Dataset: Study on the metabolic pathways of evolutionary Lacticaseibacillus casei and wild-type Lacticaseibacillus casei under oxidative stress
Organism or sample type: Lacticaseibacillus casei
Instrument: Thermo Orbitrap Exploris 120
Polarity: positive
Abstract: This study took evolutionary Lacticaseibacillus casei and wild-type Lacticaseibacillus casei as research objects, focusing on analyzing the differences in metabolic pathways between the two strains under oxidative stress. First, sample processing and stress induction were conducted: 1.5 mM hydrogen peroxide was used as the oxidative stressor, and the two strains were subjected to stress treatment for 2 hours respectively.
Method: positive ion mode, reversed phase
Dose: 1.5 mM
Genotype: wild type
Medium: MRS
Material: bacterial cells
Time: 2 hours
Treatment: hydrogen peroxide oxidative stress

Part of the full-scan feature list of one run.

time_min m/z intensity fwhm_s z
7.15 524.394 3.7e6 4 1
7.15 677.483 2.9e6 3 1
7.15 568.421 2.4e6 4 1
7.16 101.071 1.3e7 94 -
7.16 448.387 4.1e6 17 -
7.16 722.544 2.9e6 3 1
7.16 784.585 2.3e6 10 -
7.16 77.168 2.0e6 3 -
7.17 874.646 1.1e7 5 1
7.17 452.337 7.2e6 4 1
7.17 879.602 6.1e6 5 1
7.17 480.368 2.4e6 3 -
7.18 633.455 2.0e6 3 1
7.19 87.055 3.3e6 79 -
7.19 678.515 2.6e6 3 1
7.19 885.553 2.2e6 7 1
7.19 695.570 1.9e6 17 -
7.19 692.552 1.2e7 22 -
7.19 599.503 2.3e6 29 -
7.20 835.576 6.2e6 5 -
7.20 247.166 4.2e6 81 -
7.20 611.413 1.2e7 3 1
7.20 536.165 3.7e6 17 -
7.20 606.457 1.4e7 3 1
7.21 830.620 1.3e7 5 1
7.21 836.576 5.3e6 6 1
7.21 841.527 2.4e6 6 1
7.21 217.104 2.2e6 21 -
7.21 74.096 6.5e6 45 -
7.21 680.481 2.2e6 55 -
7.22 562.431 8.9e6 3 1
7.23 567.387 9.1e6 3 1
7.23 797.501 2.3e6 6 -
7.23 112.520 2.3e6 3 -
7.23 523.361 7.0e6 3 1
7.24 518.405 4.6e6 3 1
7.24 224.128 7.4e6 12 -
7.24 479.334 6.6e6 3 1
7.24 435.308 5.3e6 3 1
7.24 474.379 4.0e6 3 1
7.25 628.441 2.7e6 3 1
7.26 538.519 8.6e6 12 1
7.26 791.549 5.0e6 5 -
7.26 112.520 2.5e6 2 -
7.27 786.594 1.2e7 5 1
7.27 792.549 4.3e6 6 1
7.27 663.453 2.5e6 50 2
7.27 589.371 3.3e6 3 1
7.28 545.345 5.4e6 3 1
7.28 584.415 3.4e6 3 -
7.28 501.319 6.2e6 3 1
7.28 540.389 3.8e6 4 1
7.28 317.233 2.6e6 5 1
7.29 641.435 2.3e6 4 2
7.29 457.292 4.5e6 3 1
7.29 496.363 4.1e6 3 1
7.29 884.631 2.4e6 4 1
7.30 452.337 2.9e6 3 -
7.30 830.030 2.4e6 8 1
7.30 748.522 2.1e6 6 -
7.31 619.422 2.5e6 4 2
7.31 747.524 2.2e6 5 -
7.31 621.899 2.2e6 4 2
7.31 828.054 2.0e6 8 -
7.31 223.988 7.4e6 7 -
7.31 112.023 2.3e6 2 -
7.32 89.008 5.0e6 2 -
7.32 742.569 4.9e6 4 1
7.32 363.247 2.3e6 5 2
7.33 94.045 1.1e7 2 -
7.33 102.034 7.1e6 1 -
7.33 337.220 5.4e6 4 2
7.33 357.734 3.2e6 4 2
7.33 345.734 2.6e6 4 -
7.33 840.604 2.5e6 3 1
7.33 338.229 2.2e6 5 2
7.33 325.937 2.1e6 6 -
7.33 325.220 1.9e6 4 2
7.34 70.991 3.9e6 4 -
7.34 597.409 2.8e6 4 1
7.34 73.532 7.8e6 4 -
7.34 286.906 6.2e6 6 -
7.34 101.071 5.4e6 7 -
7.34 92.005 3.4e6 4 -
7.34 157.988 3.4e6 3 -
7.34 285.910 2.7e6 6 -
7.34 82.537 2.5e6 4 -
7.34 599.886 1.9e6 4 2
7.34 94.045 1.2e7 2 -
7.34 112.517 4.4e6 1 -
7.34 174.957 4.3e6 6 -
7.34 228.007 3.8e6 4 -
7.35 143.959 1.3e7 4 -
7.35 122.547 1.3e7 1 -
7.35 132.035 9.9e6 4 -
7.35 142.991 5.1e6 4 -
7.35 113.518 5.0e6 3 -
7.35 184.002 3.7e6 4 -
7.35 78.999 3.3e6 3 -
7.35 291.890 2.7e6 3 -
